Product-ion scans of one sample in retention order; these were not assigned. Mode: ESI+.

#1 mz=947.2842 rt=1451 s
| m/z | rel. int. |
|---|---|
| 804.5413 | 96 |
| 828.0469 | 90 |
| 835.7397 | 56 |
| 836.6721 | 65 |
| 837.7947 | 81 |
| 850.7750 | 202 |
| 861.8965 | 65 |
| 863.8524 | 112 |
| 864.7733 | 999 |
| 865.7961 | 303 |
| 878.7811 | 64 |
| 886.7701 | 87 |
| 887.7223 | 220 |
| 888.6915 | 119 |
| 911.6973 | 106 |
| 928.6904 | 194 |
| 929.8693 | 85 |
| 930.8136 | 76 |

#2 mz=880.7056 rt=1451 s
| m/z | rel. int. |
|---|---|
| 184.0387 | 999 |
| 185.0404 | 182 |
| 186.0381 | 88 |
| 697.7416 | 106 |
| 795.6380 | 24 |
| 819.7010 | 22 |
| 820.6981 | 207 |
| 821.6499 | 564 |
| 822.6707 | 36 |
| 862.7027 | 29 |
| 880.6969 | 399 |

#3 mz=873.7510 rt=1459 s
| m/z | rel. int. |
|---|---|
| 184.0560 | 154 |
| 268.2211 | 382 |
| 519.5493 | 127 |
| 526.4137 | 77 |
| 535.8940 | 148 |
| 599.6652 | 81 |
| 749.5540 | 84 |
| 758.6920 | 100 |
| 760.4991 | 122 |
| 786.9394 | 86 |
| 794.7439 | 77 |
| 797.7896 | 77 |
| 804.0383 | 134 |
| 813.8478 | 94 |
| 814.9266 | 379 |
| 815.7757 | 999 |
| 838.6816 | 156 |
| 856.0026 | 262 |

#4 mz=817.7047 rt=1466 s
| m/z | rel. int. |
|---|---|
| 184.0298 | 999 |
| 185.0205 | 245 |
| 186.0215 | 78 |
| 799.7355 | 281 |
| 817.6974 | 25 |

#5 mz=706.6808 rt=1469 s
| m/z | rel. int. |
|---|---|
| 184.0822 | 53 |
| 337.2728 | 106 |
| 338.2522 | 98 |
| 383.4266 | 57 |
| 411.4194 | 66 |
| 439.3138 | 63 |
| 453.2807 | 121 |
| 454.1725 | 59 |
| 495.5412 | 55 |
| 521.4929 | 55 |
| 579.4014 | 194 |
| 580.3646 | 999 |
| 581.3806 | 74 |
| 630.6841 | 417 |
| 646.7319 | 95 |
| 648.5767 | 650 |
| 688.6252 | 181 |
| 689.6779 | 149 |

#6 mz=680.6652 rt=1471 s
| m/z | rel. int. |
|---|---|
| 283.2257 | 31 |
| 297.3312 | 37 |
| 368.4222 | 44 |
| 407.4067 | 32 |
| 413.2561 | 27 |
| 427.3261 | 52 |
| 479.5039 | 31 |
| 519.3787 | 37 |
| 603.4197 | 38 |
| 604.6861 | 404 |
| 620.4557 | 32 |
| 622.6281 | 999 |
| 624.2747 | 37 |
| 644.7376 | 90 |
| 645.6436 | 56 |
| 651.7000 | 59 |
| 662.6262 | 624 |
| 663.6735 | 106 |

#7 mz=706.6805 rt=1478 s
| m/z | rel. int. |
|---|---|
| 339.2242 | 91 |
| 433.2754 | 115 |
| 436.3176 | 137 |
| 439.3204 | 88 |
| 454.2927 | 125 |
| 523.5529 | 302 |
| 579.4307 | 225 |
| 580.4142 | 929 |
| 581.3254 | 125 |
| 587.7012 | 146 |
| 609.5928 | 119 |
| 630.6177 | 642 |
| 646.6213 | 101 |
| 647.8583 | 76 |
| 648.6475 | 999 |
| 671.6848 | 62 |
| 688.6401 | 337 |
| 689.6364 | 158 |

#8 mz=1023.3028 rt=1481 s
| m/z | rel. int. |
|---|---|
| 575.9026 | 421 |
| 577.8364 | 413 |
| 655.6500 | 595 |
| 684.5020 | 629 |
| 693.6741 | 425 |
| 766.8658 | 414 |
| 839.6150 | 720 |
| 840.6435 | 455 |
| 851.7621 | 414 |
| 853.6022 | 594 |
| 863.6225 | 489 |
| 947.6581 | 460 |
| 950.9317 | 441 |
| 963.5821 | 999 |
| 964.5645 | 663 |
| 978.8921 | 697 |
| 990.3667 | 486 |
| 1005.1486 | 738 |

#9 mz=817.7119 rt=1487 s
| m/z | rel. int. |
|---|---|
| 184.0753 | 999 |
| 185.0521 | 97 |
| 186.0777 | 35 |
| 693.6345 | 29 |
| 758.6586 | 22 |
| 799.7527 | 185 |

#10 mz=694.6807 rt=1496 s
| m/z | rel. int. |
|---|---|
| 309.3059 | 65 |
| 314.3315 | 41 |
| 395.3286 | 44 |
| 406.3565 | 24 |
| 519.3160 | 28 |
| 607.6578 | 33 |
| 618.6951 | 371 |
| 634.4318 | 42 |
| 635.4701 | 78 |
| 636.6603 | 894 |
| 637.3934 | 24 |
| 638.3027 | 24 |
| 641.0392 | 24 |
| 658.8585 | 70 |
| 659.6066 | 26 |
| 662.7702 | 27 |
| 676.7964 | 999 |
| 677.7720 | 117 |

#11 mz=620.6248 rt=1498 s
| m/z | rel. int. |
|---|---|
| 250.2737 | 98 |
| 251.2875 | 106 |
| 252.2640 | 36 |
| 264.2991 | 546 |
| 265.2945 | 603 |
| 266.2831 | 214 |
| 282.2852 | 66 |
| 283.2997 | 71 |
| 354.3928 | 46 |
| 355.3907 | 51 |
| 589.6941 | 134 |
| 590.6808 | 134 |
| 600.8656 | 46 |
| 601.7199 | 902 |
| 602.6719 | 999 |

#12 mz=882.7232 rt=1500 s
| m/z | rel. int. |
|---|---|
| 184.0346 | 997 |
| 185.0838 | 130 |
| 186.0503 | 34 |
| 595.5447 | 32 |
| 598.5903 | 28 |
| 599.5079 | 130 |
| 600.5595 | 66 |
| 601.4868 | 33 |
| 640.6412 | 23 |
| 699.7578 | 50 |
| 797.5986 | 31 |
| 821.7095 | 28 |
| 822.6823 | 109 |
| 823.6628 | 229 |
| 824.7531 | 100 |
| 863.7997 | 47 |
| 864.7477 | 80 |
| 882.7199 | 999 |

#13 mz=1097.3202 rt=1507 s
| m/z | rel. int. |
|---|---|
| 466.4905 | 170 |
| 711.4147 | 184 |
| 763.5082 | 231 |
| 791.7748 | 201 |
| 815.4805 | 409 |
| 840.3789 | 188 |
| 846.6852 | 183 |
| 866.9172 | 203 |
| 927.4507 | 232 |
| 984.0844 | 189 |
| 1012.5864 | 386 |
| 1036.9823 | 281 |
| 1037.7366 | 999 |
| 1054.1219 | 159 |
| 1057.4420 | 227 |
| 1064.4525 | 249 |
| 1078.6359 | 698 |
| 1079.8357 | 330 |

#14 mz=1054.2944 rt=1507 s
| m/z | rel. int. |
|---|---|
| 149.0449 | 851 |
| 221.0849 | 999 |
| 222.0847 | 214 |
| 225.0432 | 665 |
| 239.0951 | 316 |
| 281.0516 | 908 |
| 282.0518 | 320 |
| 285.0092 | 471 |
| 299.0616 | 751 |
| 300.0625 | 243 |
| 341.0176 | 459 |
| 342.0180 | 228 |
| 344.9747 | 238 |
| 355.0700 | 975 |
| 356.0699 | 539 |
| 359.0281 | 668 |
| 360.0273 | 231 |
| 415.0361 | 287 |

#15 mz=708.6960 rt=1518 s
| m/z | rel. int. |
|---|---|
| 409.4838 | 23 |
| 411.4521 | 22 |
| 452.3945 | 25 |
| 523.6051 | 45 |
| 526.5960 | 23 |
| 632.6765 | 555 |
| 635.3781 | 27 |
| 649.3683 | 22 |
| 650.6755 | 999 |
| 651.4731 | 48 |
| 653.4694 | 24 |
| 673.7223 | 57 |
| 675.3741 | 52 |
| 690.5815 | 75 |
| 691.7307 | 47 |

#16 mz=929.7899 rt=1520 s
| m/z | rel. int. |
|---|---|
| 649.6925 | 13 |
| 672.6973 | 15 |
| 673.6479 | 18 |
| 674.6276 | 13 |
| 829.6660 | 13 |
| 844.8507 | 36 |
| 868.9666 | 19 |
| 869.7138 | 160 |
| 870.7432 | 191 |
| 871.8126 | 68 |
| 883.7435 | 13 |
| 893.8311 | 80 |
| 894.8392 | 26 |
| 897.9910 | 13 |
| 910.7615 | 158 |
| 911.7505 | 201 |
| 912.7610 | 166 |
| 929.7809 | 999 |

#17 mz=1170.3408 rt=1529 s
| m/z | rel. int. |
|---|---|
| 742.9039 | 313 |
| 752.6813 | 564 |
| 802.0067 | 512 |
| 888.6046 | 455 |
| 890.7101 | 413 |
| 939.9501 | 337 |
| 955.9343 | 339 |
| 1067.5935 | 309 |
| 1078.9243 | 471 |
| 1085.8969 | 575 |
| 1088.2838 | 999 |
| 1097.1147 | 308 |
| 1110.9504 | 438 |
| 1111.7722 | 543 |
| 1112.8621 | 387 |
| 1124.3396 | 359 |
| 1127.9489 | 939 |
| 1151.0739 | 322 |

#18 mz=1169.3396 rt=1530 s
| m/z | rel. int. |
|---|---|
| 337.2505 | 205 |
| 835.9003 | 219 |
| 855.5949 | 178 |
| 885.5524 | 225 |
| 947.7712 | 201 |
| 983.0508 | 491 |
| 989.0428 | 206 |
| 1000.0850 | 210 |
| 1081.9348 | 182 |
| 1084.4658 | 327 |
| 1086.5642 | 198 |
| 1091.7504 | 288 |
| 1107.9912 | 317 |
| 1109.3336 | 513 |
| 1110.7656 | 243 |
| 1148.9950 | 180 |
| 1151.1046 | 999 |
| 1152.0981 | 459 |

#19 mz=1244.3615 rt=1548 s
| m/z | rel. int. |
|---|---|
| 588.4611 | 197 |
| 597.8256 | 286 |
| 842.5867 | 144 |
| 861.5286 | 224 |
| 883.5498 | 141 |
| 897.8605 | 239 |
| 911.8945 | 167 |
| 916.0011 | 177 |
| 1130.2189 | 174 |
| 1158.3351 | 201 |
| 1160.3906 | 198 |
| 1163.8003 | 347 |
| 1168.8364 | 201 |
| 1187.8109 | 220 |
| 1190.1827 | 405 |
| 1198.2673 | 143 |
| 1227.1202 | 999 |
| 1228.1277 | 839 |

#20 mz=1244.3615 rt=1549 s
| m/z | rel. int. |
|---|---|
| 527.5042 | 415 |
| 681.5949 | 210 |
| 725.8489 | 304 |
| 813.6936 | 263 |
| 864.8780 | 475 |
| 881.7561 | 308 |
| 895.6597 | 629 |
| 896.8483 | 206 |
| 924.3121 | 410 |
| 1022.0273 | 570 |
| 1031.2794 | 231 |
| 1074.3743 | 220 |
| 1137.5624 | 261 |
| 1161.5082 | 243 |
| 1184.4102 | 999 |
| 1200.7070 | 340 |
| 1225.8917 | 800 |
| 1227.0193 | 880 |

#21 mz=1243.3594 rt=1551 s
| m/z | rel. int. |
|---|---|
| 836.7424 | 134 |
| 839.8723 | 202 |
| 895.8175 | 135 |
| 1011.9589 | 233 |
| 1102.9546 | 111 |
| 1132.6967 | 350 |
| 1148.8116 | 212 |
| 1158.2384 | 290 |
| 1175.7118 | 206 |
| 1181.1389 | 128 |
| 1183.1102 | 359 |
| 1183.8894 | 124 |
| 1185.2074 | 263 |
| 1195.4318 | 235 |
| 1198.9869 | 113 |
| 1208.8824 | 216 |
| 1225.0520 | 999 |
| 1225.9225 | 874 |

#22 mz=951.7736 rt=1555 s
| m/z | rel. int. |
|---|---|
| 125.1446 | 35 |
| 128.9537 | 55 |
| 168.9393 | 37 |
| 184.0733 | 999 |
| 185.0758 | 45 |
| 203.1660 | 36 |
| 276.7998 | 40 |
| 310.7496 | 41 |
| 333.0054 | 41 |
| 412.9678 | 48 |
| 469.3203 | 45 |
| 628.7477 | 43 |
| 632.5001 | 36 |
| 664.7347 | 43 |
| 893.7164 | 90 |
| 918.7292 | 65 |
| 919.7233 | 53 |
| 951.7863 | 485 |

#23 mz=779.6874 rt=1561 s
| m/z | rel. int. |
|---|---|
| 501.3966 | 29 |
| 523.3733 | 113 |
| 551.4924 | 31 |
| 552.4888 | 45 |
| 573.5298 | 265 |
| 574.4686 | 61 |
| 577.5493 | 43 |
| 578.5952 | 48 |
| 654.5856 | 54 |
| 655.5723 | 228 |
| 720.5112 | 31 |
| 721.5672 | 115 |
| 732.4829 | 66 |
| 743.6772 | 56 |
| 744.6031 | 999 |
| 761.6092 | 187 |
| 762.5930 | 480 |
| 763.8188 | 70 |

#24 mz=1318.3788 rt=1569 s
| m/z | rel. int. |
|---|---|
| 614.6694 | 466 |
| 903.4716 | 979 |
| 983.9420 | 712 |
| 1201.3534 | 313 |
| 1245.7040 | 534 |
| 1258.8717 | 582 |
| 1259.7379 | 370 |
| 1261.1970 | 477 |
| 1261.8550 | 290 |
| 1275.3124 | 999 |
| 1287.7317 | 508 |
| 1289.9949 | 662 |

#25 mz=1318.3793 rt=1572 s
| m/z | rel. int. |
|---|---|
| 664.5986 | 359 |
| 945.0300 | 403 |
| 947.8660 | 685 |
| 997.7847 | 404 |
| 1061.8988 | 455 |
| 1156.0328 | 426 |
| 1172.1678 | 441 |
| 1205.3622 | 614 |
| 1217.8850 | 495 |
| 1229.5542 | 350 |
| 1233.2507 | 593 |
| 1245.9503 | 511 |
| 1250.2996 | 448 |
| 1257.9133 | 999 |
| 1258.9154 | 557 |
| 1260.4722 | 463 |
| 1261.4585 | 646 |
| 1300.4359 | 911 |

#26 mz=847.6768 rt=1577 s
| m/z | rel. int. |
|---|---|
| 541.4609 | 9 |
| 545.4271 | 18 |
| 547.4536 | 18 |
| 565.4335 | 32 |
| 567.4034 | 214 |
| 568.5049 | 10 |
| 569.4255 | 192 |
| 571.4156 | 8 |
| 593.4252 | 124 |
| 595.4299 | 36 |
| 597.4898 | 13 |
| 599.4501 | 7 |
| 618.7971 | 7 |
| 619.4488 | 136 |
| 621.4578 | 65 |
| 623.5233 | 8 |
| 647.4746 | 10 |
| 847.6679 | 999 |

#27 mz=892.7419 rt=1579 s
| m/z | rel. int. |
|---|---|
| 311.2073 | 87 |
| 317.1599 | 532 |
| 318.1878 | 111 |
| 547.4557 | 518 |
| 571.4524 | 398 |
| 573.4694 | 776 |
| 575.4774 | 55 |
| 593.4733 | 110 |
| 595.4568 | 145 |
| 597.4752 | 323 |
| 599.4866 | 84 |
| 611.4405 | 91 |
| 619.5085 | 207 |
| 621.5229 | 258 |
| 635.4603 | 150 |
| 636.4842 | 93 |
| 857.7642 | 84 |
| 875.6876 | 999 |

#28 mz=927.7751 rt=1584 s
| m/z | rel. int. |
|---|---|
| 97.9513 | 228 |
| 120.8700 | 237 |
| 154.0848 | 219 |
| 156.8581 | 238 |
| 184.0732 | 999 |
| 228.0879 | 230 |
| 256.0205 | 236 |
| 576.5026 | 261 |
| 642.5128 | 339 |
| 643.5317 | 470 |
| 645.4778 | 367 |
| 662.0281 | 349 |
| 742.4910 | 275 |
| 748.8524 | 246 |
| 754.9998 | 271 |
| 887.0966 | 258 |
| 895.7352 | 288 |
| 910.6512 | 384 |

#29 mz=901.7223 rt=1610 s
| m/z | rel. int. |
|---|---|
| 599.5196 | 70 |
| 619.5616 | 37 |
| 621.5128 | 999 |
| 622.4822 | 91 |
| 623.4913 | 33 |
| 644.5007 | 31 |

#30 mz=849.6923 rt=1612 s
| m/z | rel. int. |
|---|---|
| 547.4571 | 13 |
| 549.4688 | 17 |
| 567.4415 | 64 |
| 569.4454 | 135 |
| 570.6207 | 11 |
| 571.4752 | 170 |
| 572.4778 | 9 |
| 573.4658 | 8 |
| 593.4437 | 152 |
| 594.4673 | 8 |
| 595.4592 | 108 |
| 596.4584 | 7 |
| 597.4728 | 32 |
| 599.5285 | 8 |
| 621.4724 | 124 |
| 622.5594 | 8 |
| 623.5013 | 20 |
| 849.6851 | 999 |

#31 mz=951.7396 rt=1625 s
| m/z | rel. int. |
|---|---|
| 601.5140 | 20 |
| 621.4305 | 29 |
| 623.5152 | 99 |
| 624.5139 | 25 |
| 645.5173 | 43 |
| 646.8124 | 21 |
| 647.5234 | 317 |
| 648.5142 | 73 |
| 651.5491 | 18 |
| 652.5703 | 21 |
| 653.5333 | 28 |
| 669.5024 | 120 |
| 670.5041 | 33 |
| 671.4984 | 52 |
| 695.5317 | 57 |
| 933.8268 | 96 |
| 934.7940 | 77 |
| 951.7323 | 999 |

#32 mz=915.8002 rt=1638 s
| m/z | rel. int. |
|---|---|
| 576.7280 | 144 |
| 597.7162 | 150 |
| 604.1053 | 157 |
| 611.6892 | 413 |
| 623.7097 | 281 |
| 633.5759 | 999 |
| 634.5445 | 397 |
| 635.5947 | 541 |
| 645.5267 | 192 |
| 646.6851 | 232 |
| 647.6538 | 296 |
| 652.8620 | 202 |
| 659.6483 | 561 |
| 661.0877 | 131 |
| 673.6638 | 189 |
| 856.0092 | 173 |
| 897.9995 | 210 |
| 898.9438 | 460 |

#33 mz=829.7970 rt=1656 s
| m/z | rel. int. |
|---|---|
| 95.0853 | 66 |
| 109.1011 | 44 |
| 121.1011 | 23 |
| 123.1168 | 30 |
| 135.1171 | 24 |
| 225.2215 | 104 |
| 254.2862 | 23 |
| 272.2967 | 74 |
| 299.2581 | 29 |
| 523.4725 | 448 |
| 570.5471 | 999 |

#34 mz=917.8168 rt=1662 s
| m/z | rel. int. |
|---|---|
| 313.7791 | 33 |
| 327.3514 | 50 |
| 408.2670 | 52 |
| 479.3895 | 54 |
| 577.6272 | 97 |
| 585.5455 | 59 |
| 604.5513 | 51 |
| 613.4387 | 84 |
| 635.5520 | 165 |
| 636.9203 | 35 |
| 637.5461 | 96 |
| 647.5838 | 283 |
| 650.1747 | 79 |
| 653.6740 | 48 |
| 661.6100 | 109 |
| 899.8174 | 105 |
| 901.0374 | 69 |
| 917.8205 | 999 |

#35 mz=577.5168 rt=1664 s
| m/z | rel. int. |
|---|---|
| 135.0804 | 129 |
| 137.1098 | 91 |
| 149.1136 | 90 |
| 151.1003 | 84 |
| 163.1699 | 83 |
| 239.2315 | 473 |
| 245.2066 | 67 |
| 246.2489 | 68 |
| 247.2221 | 268 |
| 263.2376 | 153 |
| 264.2492 | 129 |
| 265.2354 | 999 |
| 313.2754 | 298 |
| 314.2938 | 104 |
| 319.2181 | 194 |
| 320.2535 | 282 |
| 321.2605 | 228 |
| 503.4833 | 118 |

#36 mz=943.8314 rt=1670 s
| m/z | rel. int. |
|---|---|
| 577.5674 | 240 |
| 601.6416 | 264 |
| 613.3491 | 683 |
| 614.7134 | 393 |
| 621.5037 | 195 |
| 628.4136 | 243 |
| 638.3461 | 253 |
| 639.5297 | 310 |
| 640.5350 | 396 |
| 647.3877 | 276 |
| 661.6307 | 646 |
| 662.5292 | 514 |
| 673.5501 | 928 |
| 674.5368 | 340 |
| 686.9297 | 203 |
| 883.9803 | 427 |
| 925.8628 | 999 |
| 926.8747 | 190 |

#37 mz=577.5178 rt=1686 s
| m/z | rel. int. |
|---|---|
| 121.1023 | 22 |
| 123.1031 | 31 |
| 135.0814 | 64 |
| 137.0968 | 38 |
| 149.1165 | 43 |
| 151.1280 | 41 |
| 163.1393 | 25 |
| 165.1451 | 41 |
| 221.2528 | 26 |
| 237.2318 | 14 |
| 239.2298 | 285 |
| 247.2388 | 129 |
| 265.2559 | 576 |
| 297.3531 | 15 |
| 313.2726 | 131 |
| 321.2887 | 113 |
| 503.5114 | 80 |
| 577.5243 | 999 |

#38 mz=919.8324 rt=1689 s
| m/z | rel. int. |
|---|---|
| 481.5873 | 350 |
| 577.3108 | 310 |
| 594.6652 | 234 |
| 599.7686 | 230 |
| 603.7554 | 704 |
| 604.7929 | 702 |
| 605.5444 | 301 |
| 613.7645 | 293 |
| 615.6182 | 309 |
| 617.5555 | 190 |
| 621.6169 | 321 |
| 622.5976 | 333 |
| 639.7540 | 405 |
| 644.5134 | 245 |
| 647.6042 | 291 |
| 650.4980 | 404 |
| 901.9180 | 893 |
| 902.9114 | 999 |

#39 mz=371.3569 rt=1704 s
| m/z | rel. int. |
|---|---|
| 135.1046 | 330 |
| 149.1178 | 318 |
| 162.1280 | 383 |
| 176.1677 | 342 |
| 190.1639 | 383 |
| 204.1382 | 391 |
| 216.1624 | 379 |
| 234.2146 | 359 |
| 243.2223 | 467 |
| 244.1997 | 999 |
| 245.1881 | 471 |
| 258.2201 | 600 |
| 259.2135 | 482 |
| 260.2283 | 610 |
| 261.2081 | 326 |
| 274.2369 | 487 |
| 288.2371 | 508 |
| 289.2603 | 382 |

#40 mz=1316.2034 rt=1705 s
| m/z | rel. int. |
|---|---|
| 485.2203 | 74 |
| 1019.5919 | 60 |
| 1184.0500 | 43 |
| 1224.7936 | 170 |
| 1238.0605 | 82 |
| 1240.2252 | 42 |
| 1267.2856 | 261 |
| 1272.5051 | 203 |
| 1278.1394 | 171 |
| 1280.9274 | 208 |
| 1298.0073 | 829 |
| 1299.0276 | 999 |

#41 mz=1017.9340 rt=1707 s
| m/z | rel. int. |
|---|---|
| 243.1961 | 24 |
| 287.3252 | 22 |
| 369.3666 | 999 |
| 493.4888 | 87 |
| 565.5549 | 70 |
| 647.6520 | 257 |
| 649.6318 | 499 |
| 661.6714 | 33 |
| 729.7217 | 42 |
| 737.7326 | 47 |
| 741.7748 | 23 |

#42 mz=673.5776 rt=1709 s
| m/z | rel. int. |
|---|---|
| 303.2707 | 999 |
| 304.2648 | 804 |
| 305.2354 | 140 |
| 369.3593 | 21 |
| 370.3730 | 32 |

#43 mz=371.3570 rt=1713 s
| m/z | rel. int. |
|---|---|
| 135.0352 | 455 |
| 161.0591 | 430 |
| 162.0815 | 613 |
| 190.0996 | 418 |
| 204.1104 | 541 |
| 216.1508 | 437 |
| 234.1655 | 622 |
| 235.1693 | 497 |
| 244.2339 | 999 |
| 245.1913 | 643 |
| 258.1759 | 536 |
| 259.1612 | 589 |
| 260.1828 | 495 |
| 261.2455 | 488 |
| 274.2782 | 429 |
| 275.2022 | 447 |
| 288.3067 | 583 |
| 289.2577 | 731 |

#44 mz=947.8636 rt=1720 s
| m/z | rel. int. |
|---|---|
| 575.7620 | 226 |
| 576.4724 | 208 |
| 603.6880 | 334 |
| 604.5112 | 333 |
| 621.5976 | 377 |
| 623.4623 | 999 |
| 624.6087 | 354 |
| 631.9883 | 281 |
| 632.6832 | 325 |
| 648.7762 | 606 |
| 650.6142 | 393 |
| 662.5735 | 775 |
| 663.7452 | 309 |
| 666.6641 | 690 |
| 667.7185 | 432 |
| 678.7208 | 325 |
| 929.9329 | 769 |
| 931.0447 | 769 |

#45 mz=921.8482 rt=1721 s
| m/z | rel. int. |
|---|---|
| 576.5406 | 261 |
| 579.6245 | 291 |
| 597.5641 | 230 |
| 599.5331 | 306 |
| 619.9089 | 281 |
| 620.7885 | 425 |
| 621.6653 | 229 |
| 622.7041 | 231 |
| 625.5598 | 567 |
| 634.8779 | 225 |
| 639.6017 | 857 |
| 640.5215 | 323 |
| 641.6309 | 326 |
| 665.6339 | 361 |
| 666.6259 | 333 |
| 858.1587 | 177 |
| 903.9338 | 247 |
| 904.8280 | 999 |

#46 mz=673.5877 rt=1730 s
| m/z | rel. int. |
|---|---|
| 277.1581 | 14 |
| 303.1717 | 335 |
| 304.1803 | 220 |
| 305.2706 | 47 |
| 370.3351 | 9 |
| 655.5644 | 10 |
| 673.5847 | 999 |

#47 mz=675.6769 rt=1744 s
| m/z | rel. int. |
|---|---|
| 305.2661 | 684 |
| 306.2641 | 999 |
| 307.2482 | 373 |
| 369.3707 | 134 |
| 370.3654 | 41 |

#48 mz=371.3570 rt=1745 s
| m/z | rel. int. |
|---|---|
| 135.0515 | 489 |
| 147.0742 | 363 |
| 161.0840 | 416 |
| 162.0860 | 395 |
| 190.1306 | 409 |
| 204.1452 | 477 |
| 216.1300 | 445 |
| 234.1671 | 422 |
| 243.1829 | 398 |
| 244.1660 | 999 |
| 245.1443 | 600 |
| 258.1978 | 681 |
| 259.1894 | 555 |
| 260.2102 | 598 |
| 261.2310 | 365 |
| 274.1781 | 538 |
| 288.2393 | 522 |
| 289.2511 | 386 |

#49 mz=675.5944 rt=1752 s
| m/z | rel. int. |
|---|---|
| 135.1165 | 12 |
| 147.1164 | 16 |
| 161.1331 | 19 |
| 162.1355 | 16 |
| 175.1473 | 10 |
| 305.2451 | 379 |
| 306.2484 | 422 |
| 307.2518 | 116 |
| 369.3510 | 33 |
| 370.3545 | 82 |
| 371.3596 | 29 |
| 675.5961 | 999 |

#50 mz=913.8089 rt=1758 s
| m/z | rel. int. |
|---|---|
| 599.5968 | 48 |
| 600.5991 | 97 |
| 601.6162 | 35 |
| 605.6887 | 38 |
| 606.6730 | 99 |
| 607.7303 | 44 |
| 608.6898 | 44 |
| 627.6912 | 441 |
| 628.6536 | 999 |
| 629.6185 | 356 |
| 630.6006 | 440 |
| 631.6022 | 71 |
| 655.6943 | 55 |
| 656.6528 | 126 |
| 657.6384 | 36 |

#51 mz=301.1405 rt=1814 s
| m/z | rel. int. |
|---|---|
| 105.9669 | 186 |
| 171.1849 | 128 |
| 173.1067 | 121 |
| 183.1544 | 195 |
| 184.9561 | 129 |
| 219.0931 | 999 |
| 226.9511 | 404 |
| 228.2711 | 328 |
| 233.1385 | 130 |
| 241.1134 | 291 |
| 242.2973 | 176 |
| 245.1578 | 633 |
| 253.9060 | 666 |
| 254.8672 | 195 |
| 256.9913 | 103 |
| 269.1631 | 147 |
| 283.2437 | 791 |
| 284.0464 | 148 |

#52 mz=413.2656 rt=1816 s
| m/z | rel. int. |
|---|---|
| 171.0455 | 49 |
| 189.0667 | 25 |
| 223.1713 | 24 |
| 255.2521 | 29 |
| 283.2404 | 24 |
| 301.1492 | 831 |
| 302.1955 | 54 |
| 313.1838 | 23 |
| 325.2579 | 26 |
| 331.2497 | 48 |
| 339.2279 | 18 |
| 345.1141 | 43 |
| 353.2661 | 58 |
| 355.2101 | 36 |
| 394.3810 | 23 |
| 395.1856 | 90 |
| 396.3170 | 27 |
| 413.2601 | 999 |

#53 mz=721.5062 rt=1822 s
| m/z | rel. int. |
|---|---|
| 571.3181 | 267 |
| 585.8315 | 249 |
| 595.3948 | 262 |
| 597.6307 | 999 |
| 623.5536 | 220 |
| 635.7151 | 329 |
| 636.6013 | 950 |
| 637.3648 | 259 |
| 639.1763 | 793 |
| 640.1839 | 500 |
| 653.9981 | 426 |
| 661.2640 | 736 |
| 662.0760 | 223 |
| 663.4294 | 898 |
| 677.8149 | 224 |
| 702.8992 | 308 |
| 703.7211 | 972 |
| 704.7626 | 545 |

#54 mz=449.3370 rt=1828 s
| m/z | rel. int. |
|---|---|
| 284.9545 | 526 |
| 298.9962 | 267 |
| 300.0652 | 105 |
| 362.9535 | 216 |
| 363.9630 | 195 |
| 365.0768 | 115 |
| 367.0689 | 453 |
| 368.0345 | 250 |
| 380.9883 | 409 |
| 389.3176 | 682 |
| 391.2861 | 345 |
| 405.0978 | 178 |
| 413.3453 | 174 |
| 431.3485 | 999 |
| 432.2868 | 264 |
| 433.2571 | 122 |
| 441.1974 | 180 |
| 449.3312 | 792 |

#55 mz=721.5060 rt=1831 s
| m/z | rel. int. |
|---|---|
| 352.3172 | 297 |
| 357.2365 | 222 |
| 397.4119 | 424 |
| 575.5869 | 268 |
| 595.3352 | 279 |
| 597.5762 | 480 |
| 636.3560 | 603 |
| 637.3026 | 328 |
| 639.0615 | 776 |
| 640.1856 | 581 |
| 653.2475 | 278 |
| 654.0749 | 364 |
| 661.4318 | 411 |
| 663.3010 | 620 |
| 664.1485 | 321 |
| 702.8527 | 288 |
| 703.5849 | 999 |
| 704.4523 | 374 |

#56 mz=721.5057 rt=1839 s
| m/z | rel. int. |
|---|---|
| 341.0348 | 204 |
| 397.3217 | 457 |
| 580.3363 | 214 |
| 582.3708 | 322 |
| 597.6356 | 999 |
| 624.4552 | 199 |
| 635.9519 | 573 |
| 636.7002 | 296 |
| 638.9692 | 517 |
| 639.5906 | 428 |
| 653.8796 | 350 |
| 658.8741 | 212 |
| 661.4540 | 679 |
| 662.7431 | 420 |
| 663.8074 | 668 |
| 683.8210 | 208 |
| 703.6588 | 529 |
| 704.4327 | 307 |

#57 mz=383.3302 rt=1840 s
| m/z | rel. int. |
|---|---|
| 149.1683 | 45 |
| 157.1688 | 77 |
| 177.1660 | 53 |
| 211.1272 | 48 |
| 229.2276 | 60 |
| 239.1987 | 56 |
| 243.2354 | 58 |
| 247.2785 | 140 |
| 281.2686 | 53 |
| 295.1451 | 94 |
| 301.2018 | 999 |
| 323.1327 | 186 |
| 324.2267 | 61 |
| 325.1187 | 120 |
| 327.1538 | 165 |
| 337.2174 | 50 |
| 365.3098 | 865 |
| 366.3420 | 92 |

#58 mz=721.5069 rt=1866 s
| m/z | rel. int. |
|---|---|
| 571.0652 | 220 |
| 577.9644 | 265 |
| 595.2375 | 314 |
| 597.4968 | 721 |
| 612.9874 | 234 |
| 636.2638 | 799 |
| 637.0829 | 355 |
| 639.0054 | 732 |
| 639.8976 | 450 |
| 643.6229 | 271 |
| 653.0648 | 426 |
| 661.2261 | 540 |
| 662.1426 | 419 |
| 663.3821 | 999 |
| 664.3817 | 347 |
| 702.6867 | 378 |
| 703.7383 | 573 |
| 704.5212 | 302 |

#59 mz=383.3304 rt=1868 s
| m/z | rel. int. |
|---|---|
| 157.1391 | 63 |
| 163.1899 | 95 |
| 197.2155 | 44 |
| 211.0998 | 71 |
| 240.9716 | 50 |
| 247.2335 | 77 |
| 253.2072 | 58 |
| 295.1225 | 70 |
| 299.1157 | 59 |
| 301.1636 | 999 |
| 309.1742 | 46 |
| 323.1356 | 191 |
| 324.1877 | 44 |
| 325.1850 | 116 |
| 327.0842 | 82 |
| 355.2429 | 60 |
| 365.2506 | 657 |
| 366.2630 | 75 |

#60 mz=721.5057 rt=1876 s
| m/z | rel. int. |
|---|---|
| 353.2383 | 235 |
| 397.2781 | 251 |
| 595.5883 | 345 |
| 597.4955 | 987 |
| 633.5267 | 293 |
| 634.9366 | 225 |
| 636.1952 | 372 |
| 639.2712 | 858 |
| 639.9863 | 391 |
| 653.0380 | 322 |
| 653.8951 | 736 |
| 661.2744 | 931 |
| 662.2999 | 327 |
| 663.4154 | 999 |
| 678.7246 | 212 |
| 685.4247 | 305 |
| 702.6918 | 530 |
| 703.5873 | 837 |

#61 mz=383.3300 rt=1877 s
| m/z | rel. int. |
|---|---|
| 157.1340 | 68 |
| 163.1741 | 47 |
| 191.1088 | 41 |
| 219.1265 | 41 |
| 239.1565 | 47 |
| 243.1376 | 44 |
| 247.2151 | 92 |
| 271.1430 | 47 |
| 273.1979 | 40 |
| 285.0907 | 47 |
| 295.1648 | 64 |
| 301.1512 | 999 |
| 323.1626 | 191 |
| 325.1849 | 115 |
| 327.0155 | 97 |
| 341.1260 | 44 |
| 365.2482 | 642 |
| 366.3033 | 48 |

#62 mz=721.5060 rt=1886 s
| m/z | rel. int. |
|---|---|
| 397.4011 | 175 |
| 437.1360 | 283 |
| 557.1187 | 197 |
| 578.5443 | 188 |
| 581.5758 | 246 |
| 595.3066 | 258 |
| 597.5535 | 363 |
| 636.4558 | 652 |
| 637.1968 | 245 |
| 639.1753 | 999 |
| 640.2197 | 323 |
| 653.2881 | 503 |
| 654.0714 | 226 |
| 661.5623 | 743 |
| 663.2619 | 487 |
| 702.9999 | 292 |
| 703.7177 | 569 |
| 704.7119 | 404 |

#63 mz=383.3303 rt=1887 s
| m/z | rel. int. |
|---|---|
| 157.1865 | 87 |
| 175.1450 | 76 |
| 211.1916 | 39 |
| 219.0621 | 32 |
| 243.1642 | 56 |
| 253.2928 | 60 |
| 269.2368 | 33 |
| 271.3119 | 70 |
| 295.3036 | 83 |
| 301.1830 | 999 |
| 309.2580 | 114 |
| 313.2693 | 36 |
| 315.1726 | 31 |
| 323.1628 | 199 |
| 325.2468 | 112 |
| 327.0768 | 122 |
| 365.2859 | 648 |
| 366.3063 | 87 |

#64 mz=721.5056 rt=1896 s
| m/z | rel. int. |
|---|---|
| 397.3022 | 71 |
| 466.2958 | 63 |
| 585.1404 | 80 |
| 595.4525 | 72 |
| 597.5151 | 163 |
| 623.4974 | 55 |
| 635.1294 | 89 |
| 636.2546 | 99 |
| 637.1102 | 82 |
| 639.0725 | 248 |
| 653.0131 | 105 |
| 661.2816 | 128 |
| 662.2634 | 84 |
| 663.3740 | 167 |
| 702.5930 | 124 |
| 703.4799 | 127 |
| 707.5200 | 55 |
| 721.5045 | 999 |

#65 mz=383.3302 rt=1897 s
| m/z | rel. int. |
|---|---|
| 157.1550 | 93 |
| 163.1978 | 85 |
| 175.1671 | 55 |
| 197.2484 | 44 |
| 239.2889 | 59 |
| 247.2509 | 85 |
| 251.2301 | 60 |
| 257.3098 | 54 |
| 267.3125 | 67 |
| 271.2947 | 60 |
| 295.3188 | 44 |
| 301.2244 | 999 |
| 309.2953 | 74 |
| 323.2471 | 159 |
| 325.1956 | 141 |
| 327.1880 | 115 |
| 365.3192 | 904 |
| 366.2546 | 75 |

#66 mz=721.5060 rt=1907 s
| m/z | rel. int. |
|---|---|
| 397.3824 | 324 |
| 553.0502 | 265 |
| 571.3135 | 215 |
| 597.5701 | 397 |
| 615.2392 | 247 |
| 623.3245 | 263 |
| 636.2846 | 560 |
| 637.1674 | 276 |
| 639.1783 | 975 |
| 639.8487 | 347 |
| 653.2326 | 298 |
| 654.0260 | 223 |
| 660.5641 | 245 |
| 661.3336 | 411 |
| 663.5247 | 380 |
| 685.9294 | 233 |
| 702.8130 | 505 |
| 703.8621 | 999 |

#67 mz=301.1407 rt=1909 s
| m/z | rel. int. |
|---|---|
| 143.0258 | 287 |
| 147.1863 | 199 |
| 172.8559 | 215 |
| 175.0219 | 196 |
| 175.9236 | 320 |
| 191.1967 | 262 |
| 217.1826 | 151 |
| 219.1465 | 423 |
| 226.9882 | 750 |
| 228.0154 | 194 |
| 240.2828 | 627 |
| 241.2679 | 346 |
| 245.1564 | 999 |
| 255.3091 | 319 |
| 259.1712 | 190 |
| 269.3173 | 177 |
| 273.0572 | 153 |
| 283.2648 | 658 |

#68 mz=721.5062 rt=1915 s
| m/z | rel. int. |
|---|---|
| 351.2615 | 455 |
| 397.3329 | 280 |
| 571.6097 | 285 |
| 595.3009 | 228 |
| 597.5506 | 937 |
| 598.6284 | 290 |
| 633.7728 | 245 |
| 636.2810 | 785 |
| 637.1773 | 220 |
| 639.4190 | 999 |
| 653.2446 | 410 |
| 654.0866 | 374 |
| 660.8706 | 245 |
| 661.6833 | 578 |
| 663.4270 | 503 |
| 664.0481 | 291 |
| 703.1376 | 772 |
| 703.9396 | 494 |

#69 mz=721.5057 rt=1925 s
| m/z | rel. int. |
|---|---|
| 571.9075 | 242 |
| 581.6234 | 322 |
| 595.3541 | 233 |
| 597.4554 | 629 |
| 635.1996 | 242 |
| 636.2222 | 712 |
| 637.1919 | 271 |
| 639.0525 | 746 |
| 639.8950 | 603 |
| 653.1760 | 564 |
| 654.5240 | 197 |
| 661.4893 | 999 |
| 662.4376 | 223 |
| 663.3734 | 436 |
| 677.3541 | 196 |
| 702.6291 | 369 |
| 703.6159 | 608 |
| 704.7869 | 192 |

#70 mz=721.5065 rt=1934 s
| m/z | rel. int. |
|---|---|
| 351.0836 | 50 |
| 397.1708 | 65 |
| 533.4594 | 40 |
| 554.2495 | 41 |
| 557.2062 | 61 |
| 575.6153 | 43 |
| 595.2109 | 85 |
| 597.4346 | 153 |
| 617.6770 | 48 |
| 623.7503 | 40 |
| 636.1592 | 168 |
| 639.1725 | 201 |
| 653.0572 | 70 |
| 661.2888 | 122 |
| 663.4571 | 132 |
| 703.4979 | 108 |
| 704.4712 | 87 |
| 721.4988 | 999 |

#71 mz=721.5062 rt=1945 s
| m/z | rel. int. |
|---|---|
| 353.3298 | 362 |
| 397.2899 | 486 |
| 445.1559 | 341 |
| 571.1807 | 387 |
| 597.5526 | 999 |
| 635.7438 | 767 |
| 636.4152 | 640 |
| 639.1655 | 983 |
| 640.0480 | 915 |
| 653.1656 | 398 |
| 661.1475 | 891 |
| 663.3166 | 643 |
| 664.3314 | 360 |
| 677.6393 | 560 |
| 691.5360 | 553 |
| 702.6558 | 371 |
| 703.6534 | 750 |
| 704.3271 | 399 |

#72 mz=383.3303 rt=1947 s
| m/z | rel. int. |
|---|---|
| 107.1167 | 44 |
| 157.1892 | 74 |
| 163.1693 | 51 |
| 197.1628 | 37 |
| 229.1535 | 37 |
| 239.2101 | 60 |
| 247.2733 | 109 |
| 267.1760 | 47 |
| 285.3558 | 71 |
| 296.2369 | 46 |
| 301.2321 | 999 |
| 309.2345 | 37 |
| 315.1744 | 41 |
| 323.1655 | 138 |
| 325.1777 | 134 |
| 327.2095 | 138 |
| 365.3163 | 757 |
| 366.3448 | 102 |

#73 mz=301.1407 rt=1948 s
| m/z | rel. int. |
|---|---|
| 135.0144 | 203 |
| 153.1564 | 378 |
| 161.0699 | 168 |
| 171.0527 | 334 |
| 188.8904 | 319 |
| 196.0443 | 149 |
| 205.1734 | 193 |
| 213.1774 | 281 |
| 215.2441 | 234 |
| 219.1329 | 320 |
| 227.0566 | 289 |
| 233.0614 | 254 |
| 241.2856 | 489 |
| 242.1191 | 156 |
| 245.0695 | 457 |
| 258.2443 | 236 |
| 273.0865 | 529 |
| 283.2580 | 999 |

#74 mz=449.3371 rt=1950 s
| m/z | rel. int. |
|---|---|
| 285.0419 | 384 |
| 299.0355 | 220 |
| 346.8192 | 127 |
| 349.9772 | 175 |
| 351.2777 | 134 |
| 361.2490 | 145 |
| 363.0971 | 241 |
| 364.0500 | 142 |
| 365.1649 | 198 |
| 367.0849 | 674 |
| 368.1524 | 209 |
| 380.8240 | 446 |
| 389.3301 | 763 |
| 391.2481 | 527 |
| 405.2422 | 313 |
| 431.3104 | 999 |
| 432.2809 | 412 |
| 449.3337 | 864 |

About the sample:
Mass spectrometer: LTQ Velos ETD
Study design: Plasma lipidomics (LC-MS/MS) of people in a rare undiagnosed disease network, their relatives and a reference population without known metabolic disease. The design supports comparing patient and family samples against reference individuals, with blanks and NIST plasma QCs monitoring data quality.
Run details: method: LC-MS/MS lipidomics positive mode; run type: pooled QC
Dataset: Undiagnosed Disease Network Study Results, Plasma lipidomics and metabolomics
